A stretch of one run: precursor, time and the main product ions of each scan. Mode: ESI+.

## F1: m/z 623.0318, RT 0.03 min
strong (>30%): 540.0056 623.0316
medium (5-30%): 125.9907 311.9476 331.9523 333.9471 352.9455 353.9544 393.9698 413.9753 415.9746 455.9897 457.9828 475.9940 477.9901 541.0067 558.0155
weak (<5%): 204.9723 290.9247 312.0076 329.9531 351.9582 371.9781 478.9916 542.0077 559.0063 560.0106 581.3145

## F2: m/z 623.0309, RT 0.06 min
strong (>30%): 477.9902 540.0049 558.0170 623.0308
medium (5-30%): 125.9911 290.9230 331.9484 333.9436 336.9502 349.9675 351.9605 353.9559 391.9760 393.9677 395.9649 413.9767 415.9723 455.9872 457.9820 475.9948 478.9814 541.0142
weak (<5%): 287.9437 311.9451 327.9668 372.9691 456.9900 495.9935

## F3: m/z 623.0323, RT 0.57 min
strong (>30%): 477.9868 540.0055 558.0175 623.0311
medium (5-30%): 269.9972 287.9499 289.9412 291.9384 331.9522 333.9429 351.9600 352.9487 353.9600 373.9588 393.9711 395.9671 413.9736 415.9709 416.9533 455.9882 457.9821 475.9951 494.0045 541.0104
weak (<5%): 183.9477 269.9750 478.9853 540.0765

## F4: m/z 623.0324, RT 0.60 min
strong (>30%): 477.9897 540.0045 558.0163 623.0316
medium (5-30%): 167.0126 186.9618 204.9759 269.9361 289.9415 331.9556 333.9481 351.9537 353.9609 354.9558 393.9695 395.9696 413.9763 415.9732 455.9864 457.9811 475.9948 476.0392 478.9861 541.0050 559.0149
weak (<5%): 232.9153 245.9310 373.9648

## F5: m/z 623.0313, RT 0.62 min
strong (>30%): 477.9899 540.0057 623.0302
medium (5-30%): 269.9345 311.9514 329.9576 331.9526 332.9492 333.9460 351.9571 352.9448 353.9541 393.9712 395.9752 413.9781 414.9694 415.9753 455.9854 457.9804 475.9934 476.9957 478.9947 541.0084 558.0172 559.0221
weak (<5%): 243.9431 292.9243 602.0223

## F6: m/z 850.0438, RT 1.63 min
strong (>30%): 808.0028
medium (5-30%): 225.0645 228.9370 229.0784 232.9154 269.1495 413.8260 504.7896 508.7723 509.7733 518.8519 520.7736 556.9505 569.9120 579.9355 584.7950 603.0192 606.8621 621.9988 626.4239 638.7581 654.7681 676.2078 713.9009 713.9571 808.0917 810.1598 818.3593

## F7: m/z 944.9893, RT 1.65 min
strong (>30%): 164.9306 515.1185 584.8334 613.5155 644.0137 653.9036 704.9793 715.8674 757.8441 812.9204 874.9074 922.2280 944.9822

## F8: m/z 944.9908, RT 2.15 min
strong (>30%): 354.9641 942.9805 944.9906
medium (5-30%): 175.0320 177.0444 292.8055 318.1276 358.3805 563.1788 583.0270 619.8041 622.0381 722.7100 737.8071 744.7780 746.7268 748.8033 750.7247 789.9492 801.0390 803.7925 812.6027 829.7944 831.2553 851.9056 943.1658

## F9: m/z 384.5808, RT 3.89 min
strong (>30%): 183.1490 205.1306
medium (5-30%): 156.1369 178.1185 184.1486 202.1084
weak (<5%): 65.0746 87.0437 95.0851 102.0917 115.1159 128.1091 137.9548 147.1121 157.1438 168.1964 193.1388 202.7775 203.0210 217.0814 248.1150 249.0176 267.1019 295.0034 297.6932 313.2002 315.1632 351.1244

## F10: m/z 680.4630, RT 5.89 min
strong (>30%): 680.4637
medium (5-30%): 136.0027 195.1120 212.9654 241.1597 256.1190 271.0602 305.1786 319.8562 349.2083 352.1529 357.1693 369.1929 382.8612 401.1494 404.1050 411.2009 417.2777 420.9933 437.1940 453.1938 468.1288 490.7829 491.0648 492.9917 551.3248 617.0992 678.2965

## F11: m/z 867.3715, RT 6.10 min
strong (>30%): 453.1677
medium (5-30%): 437.1906 454.1690 455.1696
weak (<5%): 221.1479 296.1140 387.3828 393.1436 415.2007 425.2585 434.3827 437.2423 439.1998 449.1602 452.0549 452.4523 452.7187 453.2374 456.1647 457.1792 501.2624 507.2976 539.6119 606.5382 644.0081 652.0692 819.1148 846.9053

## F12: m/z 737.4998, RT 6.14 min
strong (>30%): 437.1918 438.1978 737.4987
medium (5-30%): 86.1003 98.9560 115.0860 159.0858 175.1344 184.0770 203.0153 248.8167 267.0595 307.0778 317.0645 332.9353 360.1613 403.4702 412.1248 437.2491 437.2876 439.1810 455.2812 459.2471 507.0244 644.0059 645.0122 645.0627 733.5363

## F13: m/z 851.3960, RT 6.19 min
strong (>30%): 437.1931 808.0035
medium (5-30%): 158.9104 235.1502 348.9337 368.9945 416.2187 438.1967 439.1987 441.2037 497.4022 698.9901 808.1202 808.9980 810.9878
weak (<5%): 322.9711 423.6529 436.2282 440.4775 506.1430 541.0905 551.7499 561.2504 627.0749 675.9772 684.6848 696.9734 809.0486

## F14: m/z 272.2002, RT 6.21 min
strong (>30%): 159.0665 172.0762 184.0744 272.2010
medium (5-30%): 47.9402 91.0540 117.0691 121.0441 128.0615 130.0623 139.0800 156.0912 158.0594 160.0724 162.0538 168.0791 173.0796 174.0815 174.9001 176.9886 177.0415 185.0800 186.0847 200.1027 202.8991 270.1856
weak (<5%): 148.0852 254.7179

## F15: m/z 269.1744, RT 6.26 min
strong (>30%): 159.0657 160.0752 172.0722 184.0782
medium (5-30%): 46.0002 93.0682 95.0831 103.0493 107.0487 130.0375 132.8384 135.0793 146.8610 156.0764 158.0595 161.0727 163.0365 184.9978 185.0788 186.0848 191.0407 198.0888 198.1112 208.0968 227.1326

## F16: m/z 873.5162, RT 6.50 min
strong (>30%): 595.3285 596.3313
medium (5-30%): 335.1510 336.1625 353.1653 539.2631 540.2634 595.4379 597.3412 613.3348
weak (<5%): 151.0097 176.0009 204.1299 213.0002 290.1817 301.1725 302.1788 345.1269 354.1747 431.4129 556.9778 571.2881 595.0198 595.2607 596.4270 599.8592 695.6725 838.4109

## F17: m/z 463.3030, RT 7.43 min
strong (>30%): 463.3013
medium (5-30%): 89.0601 103.0514 115.0711 123.0260 127.0333 140.9950 156.0765 164.9317 166.9329 171.0598 188.0740 192.0670 196.0685 203.0550 237.9907 246.9390 261.0579 276.9834 299.1285 301.1501 319.2097 337.1526 342.9369 377.1917 379.0398 402.2653 406.2581

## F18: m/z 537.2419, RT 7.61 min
strong (>30%): 199.0214 321.1312 322.1352 368.1348
medium (5-30%): 106.0637 136.0653 155.0276 173.1381 175.0370 200.0239 216.1801 218.1339 223.7628 235.1776 237.0684 241.1103 245.9464 256.2813 265.1494 311.2860 363.2737 369.1309 443.2378 443.3398 444.2530 450.3572 535.3855 537.2359

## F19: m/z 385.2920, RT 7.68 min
strong (>30%): 385.2919
medium (5-30%): 86.8620 89.9233 97.0608 115.0348 123.0721 135.0424 178.1198 195.1233 233.0335 236.0932 253.0901 283.1477 289.2412 297.2783 311.3073 324.3175 327.0746 349.2941 368.3496 374.1907 374.2984 383.3517
weak (<5%): 325.3262

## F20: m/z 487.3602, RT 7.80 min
strong (>30%): 487.3610
medium (5-30%): 136.0560 154.0490 161.0601 170.1223 177.1076 223.0942 229.1291 230.9864 239.0282 242.2104 266.1992 267.0886 280.2382 306.6876 318.0456 325.0964 327.1067 340.8488 357.8007 459.0977 462.4003
weak (<5%): 223.1298 321.2406 404.1530 429.3096

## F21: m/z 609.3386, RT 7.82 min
strong (>30%): 609.3355
medium (5-30%): 102.0870 139.0144 161.0954 183.0589 184.8924 222.9369 268.9991 283.8940 290.2104 310.9953 329.1845 337.1523 345.2339 356.2458 361.2118 364.2898 376.2390 377.1996 387.1635 397.2612 452.8454 472.8546 477.8517 498.1294 513.9769 572.5859 605.2070

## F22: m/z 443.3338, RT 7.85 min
strong (>30%): 443.3330
medium (5-30%): 81.0684 84.0778 95.0831 111.0802 112.0840 129.0826 139.0754 141.0162 154.9411 163.1000 181.1249 189.0102 191.1232 193.0462 226.1403 237.1146 256.9756 283.2628 284.2674 308.9198 309.9898 340.3233 341.2309 341.3704 401.0024 405.2250 440.4067

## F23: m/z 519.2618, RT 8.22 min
strong (>30%): 519.2617
medium (5-30%): 155.9896 171.1300 221.1331 247.9991 251.0371 254.2964 258.1784 267.0304 277.1588 307.1077 308.1142 311.3003 344.9978 358.9902 363.1748 364.1833 398.0344 406.2301 409.1923 419.2539 437.3044 459.2132 475.2913 476.2933 500.4839 501.3648 514.9872

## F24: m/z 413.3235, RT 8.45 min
strong (>30%): 327.0753 413.3221
medium (5-30%): 119.0456 134.0624 143.0798 145.0147 152.0645 154.0467 166.0966 167.0690 180.0938 183.0671 184.0717 189.1114 209.1161 234.0390 282.2887 299.0460 322.2250 328.0823 331.2003 337.2036 338.2394 344.3187 369.1283 371.1673 380.2870 403.2307

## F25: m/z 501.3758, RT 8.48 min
strong (>30%): 501.3749
medium (5-30%): 111.0761 122.0729 151.0758 165.1299 167.9850 181.0822 193.0767 193.9477 197.0831 211.1015 223.0653 239.0561 254.8959 271.1554 282.9171 291.0020 301.2467 309.1191 309.1785 314.1865 390.2050 400.2426 453.7854 464.3650 484.4056 497.8238 499.2885

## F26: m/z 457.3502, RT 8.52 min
strong (>30%): 457.3491
medium (5-30%): 125.0537 149.1249 173.0937 207.1115 220.0583 245.0464 249.0990 274.2771 324.1797 348.1840 349.9183 409.6707 434.7224 438.8019 455.2980 455.3447
weak (<5%): 135.1163 184.0662 207.1658 208.9263 251.0133 280.2250 328.2043 421.1852 439.3393

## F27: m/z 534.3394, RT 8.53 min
strong (>30%): 422.2114 534.3397
medium (5-30%): 95.0075 155.0871 177.0521 204.1725 222.1050 249.1053 263.1593 269.0317 278.0993 283.2814 287.8431 335.1479 335.2206 337.2655 357.9813 362.1570 363.1753 365.9308 366.1396 383.1686 411.1688 424.2225 472.1936 475.3001 478.2731 487.2137

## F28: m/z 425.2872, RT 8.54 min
strong (>30%): 425.2876
medium (5-30%): 130.0737
weak (<5%): 101.0991 123.0764 125.0937 135.1278 151.0756 170.8881 174.1623 175.1554 179.0731 235.2172 235.9342 237.1082 240.2283 245.0588 260.1111 264.2665 299.1799 306.7015 324.3228 326.3199 327.0708 331.2254 342.2413 371.2278 408.3802 423.2601

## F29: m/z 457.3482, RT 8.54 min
strong (>30%): 457.3494
medium (5-30%): 185.1249 191.0711 211.0782 232.0512 233.1578 239.2311 241.0085 260.0854 268.8524 277.0263 302.1407 313.1722 313.2743 393.9479 413.3119 422.2914 447.2998 453.2897 455.3277

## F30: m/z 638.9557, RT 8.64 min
strong (>30%): 581.2418 582.2448 637.3049
medium (5-30%): 77.0091 101.0912 117.0874 137.1038 175.1343 186.1229 215.1409 233.1757 235.1533 242.2878 244.1620 255.1497 273.1951 286.1257 331.2182 334.2205 372.2495 389.2530 446.9300 447.2999 469.1489 487.3366 523.5846 525.1757 602.6278

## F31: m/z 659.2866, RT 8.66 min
strong (>30%): 659.2868
medium (5-30%): 117.0885 133.0859 163.1101 227.1266 248.1712 267.1251 268.1423 290.1682 291.1714 294.1401 319.2700 327.8443 340.3171 349.1899 351.0199 362.3083 391.1754 397.1820 431.3098 439.2046 485.0442 489.2694 495.2626 551.3233 583.2559 640.3004 648.7687

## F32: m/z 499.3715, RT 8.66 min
strong (>30%): 181.1201 236.1290
medium (5-30%): 83.0890 93.0682 95.0838 104.1115 107.0446 162.1265 165.0846 179.1027 191.1066 198.0749 237.1309 250.1354 252.2115 254.1452 283.1275 302.0751 310.1998 332.1776 339.2471 391.2460 420.2393 457.3491 471.3257 479.3913 497.2514 497.2904

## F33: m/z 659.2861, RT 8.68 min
strong (>30%): 495.2694 659.2887
medium (5-30%): 127.1499 185.1602 192.1221 199.1114 290.2258 292.2239 296.3433 314.1934 323.2002 332.1633 335.2244 362.1798 385.1559 391.2108 396.0895 418.2857 426.2104 439.2028 496.3256 551.3211 582.2378 583.2470 584.2512 604.2786 607.3964 656.6661

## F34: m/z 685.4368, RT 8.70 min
strong (>30%): 685.4333
medium (5-30%): 102.0890 158.0871 177.1134 205.0826 205.1110 219.0952 248.0899 277.1533 283.1126 300.1126 302.0131 316.1698 333.2184 362.1572 370.1794 402.1816 412.2299 450.3280 480.8464 503.3026 607.3709 607.4324 612.4077 623.3891 629.4239 643.3429 665.4615

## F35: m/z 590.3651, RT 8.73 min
strong (>30%): 590.3664
medium (5-30%): 120.0824 154.0812 190.1570 205.0797 216.1358 218.1840 234.1451 235.1319 235.2844 244.1355 252.9446 262.1436 280.1544 284.1118 380.2637 418.2155 450.9947 470.3259 474.2753 478.2822 491.2898 494.1182 502.8882 530.3416 531.3478 532.3525 588.3441

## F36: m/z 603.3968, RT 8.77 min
strong (>30%): 603.4007
medium (5-30%): 89.0619 117.0885 177.1817 195.9626 201.1617 206.0800 224.1441 225.7386 227.1326 263.1691 274.0993 279.2100 301.1835 325.2122 333.1384 343.0103 354.2114 362.2228 390.1948 407.2561 409.2733 410.2714 521.4004 522.4064 543.3693 543.4018 601.2816

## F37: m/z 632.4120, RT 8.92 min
strong (>30%): 632.4110
medium (5-30%): 126.0538 235.1471 264.2747 277.1686 281.0675 295.1957 307.2658 308.1502 310.1542 311.1122 331.2146 348.1728 351.1111 364.2481 370.2021 370.2403 379.2757 422.2138 460.2658 520.2860 521.2873 536.4624 572.3916 573.3971 576.3815 629.4163 630.4144

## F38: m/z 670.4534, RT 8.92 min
strong (>30%): 74.8748 87.0429 99.0786 109.0966 115.0731 117.0904 175.1326 215.1402 255.0989 264.2665 265.2778 286.1425 291.1238 291.2154 331.2037 351.2582 361.2130 362.2100 389.2485 437.2916 447.2967 462.2552 495.3129 505.3317 607.4248 608.4367 631.1683 670.4526

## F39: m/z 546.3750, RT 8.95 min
strong (>30%): 225.0747 434.2506 546.3765
medium (5-30%): 107.0836 139.1222 148.1118 169.0429 181.1676 197.0773 203.1766 207.0628 217.1222 221.1773 226.0762 235.1334 240.0250 258.1463 264.2632 283.6997 304.1098 322.1696 362.8456 370.2364 390.1928 432.2333 435.2551 541.0948 544.3985

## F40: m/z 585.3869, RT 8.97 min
strong (>30%): 368.3495 421.2547 422.2607
medium (5-30%): 139.1175 140.0640 154.0539 199.1421 235.1301 249.1208 251.1455 263.1263 271.1749 272.1806 281.1334 289.1878 307.0218 312.3671 313.2847 317.1822 325.2111 335.1984 336.1999 361.2404 369.3518 369.3739 513.3595 583.3447 585.3842

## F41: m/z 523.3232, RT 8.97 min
strong (>30%): 523.3252
medium (5-30%): 89.0544 120.0801 124.1173 180.0723 184.0688 191.1203 209.1337 219.1362 220.1024 237.1142 250.1087 253.1024 264.1208 280.1154 327.1354 335.3005 351.1799 360.3206 391.2481 407.0153 412.2059 419.4081 429.9235 483.4036 485.3592 489.3394 521.3048

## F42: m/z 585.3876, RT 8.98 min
strong (>30%): 368.3511 421.2559
medium (5-30%): 153.0503 173.1072 189.1249 205.1697 235.1251 271.1792 281.1641 289.1820 311.2952 312.2934 314.2109 317.1909 334.6679 359.3629 361.2326 369.3519 369.3840 381.2604 385.2337 411.2897 422.2557 423.2563 558.0271 582.3594 582.4649 585.3845

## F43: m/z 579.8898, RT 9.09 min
strong (>30%): 368.3528 521.3906 522.3958
medium (5-30%): 87.0431 123.1113 151.1441 168.1087 200.1197 203.1258 215.0739 261.1691 279.2011 287.1893 291.2121 304.1864 312.3006 328.3253 331.3413 365.3303 368.4067 369.3483 409.2708 417.2374 453.2814 500.7774 576.3816 577.3469 577.3837

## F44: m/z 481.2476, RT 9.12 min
strong (>30%): 481.2468
medium (5-30%): 104.0727 123.1139 131.0841 135.0816 143.0845 154.0121 159.0777 160.0803 189.1003 205.0938 213.1248 223.0973 237.1205 253.0678 275.0744 285.1716 287.9882 298.3382 313.1641 325.0966 331.1611 338.1386 356.2608 404.1971 425.1867 426.1919 427.1909

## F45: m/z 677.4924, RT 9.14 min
strong (>30%): 607.3898 663.4496 664.4545
medium (5-30%): 108.0837 117.0916 137.1046 166.1251 175.1308 176.1328 204.1668 217.1545 233.1724 282.2886 291.2019 329.2206 357.2070 464.3475 476.2020 495.2664 501.3201 530.7411 531.6024 548.4490 551.3271 578.5137 617.4057 648.6573 663.5424

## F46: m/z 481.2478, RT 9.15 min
strong (>30%): 481.2467
medium (5-30%): 98.9836 119.0845 131.0813 133.0560 159.0796 169.0997 173.0962 185.9995 195.0898 198.1055 209.0987 225.2758 227.2231 228.2273 243.2076 253.0614 271.1387 275.0875 276.1501 291.0695 294.0956 338.1165 367.2818 367.3504 391.8240 425.1847 444.3616

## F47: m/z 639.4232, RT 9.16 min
strong (>30%): 219.1722 264.2652
medium (5-30%): 136.9711 145.0625 159.0757 163.1205 166.0914 196.0600 201.0937 219.0499 220.1832 224.1495 242.8419 265.2702 269.1555 278.1357 284.2658 306.1691 313.1440 317.3228 348.1356 375.2717 385.2336 444.2987 495.5018 583.3531 636.4099 639.4279

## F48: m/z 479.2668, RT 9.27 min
strong (>30%): 479.2684
medium (5-30%): 102.0970 109.1070 115.0390 119.0845 133.9887 137.0968 147.0445 149.0230 151.0805 166.0837 168.1498 173.1276 185.1222 237.1265 243.2200 283.1576 286.1761 301.2085 307.1508 310.3783 341.3152 402.2292 403.2210 438.2940 474.6935 476.2149 477.3284

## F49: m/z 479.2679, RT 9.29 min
strong (>30%): 479.2667
medium (5-30%): 95.0811 109.1008 125.1315 146.0650 149.0618 155.0673 171.0753 188.1584 198.1504 209.1563 213.0931 233.1912 255.1179 259.1726 264.1761 264.3053 295.1057 301.2189 334.1260 338.9506 341.2675 346.1505 349.2122 359.1633 374.1098 476.4796 477.3869

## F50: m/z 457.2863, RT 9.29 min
strong (>30%): 345.1588 401.2230
medium (5-30%): 51.9449 109.1008 111.0383 119.0824 121.0974 139.0730 161.0929 167.0818 175.0239 187.1481 193.1207 195.0691 198.1532 209.1333 251.0165 282.1283 283.2634 288.1704 289.0948 290.0959 331.1422 345.2192 346.1643 402.2274 411.2938 455.3914

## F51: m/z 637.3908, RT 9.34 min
strong (>30%): 211.0957 251.0882 635.3804 637.3966
medium (5-30%): 93.0318 101.0732 107.0816 123.1135 158.1720 167.0356 212.1004 253.1121 254.1093 262.1683 265.2672 272.1108 279.1346 320.1408 329.1522 334.1713 335.1710 336.1825 345.1269 441.2831 555.4120 575.3504 576.3813 635.6310

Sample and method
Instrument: maXis
Run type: blank
Project: CF Strains ASM Media
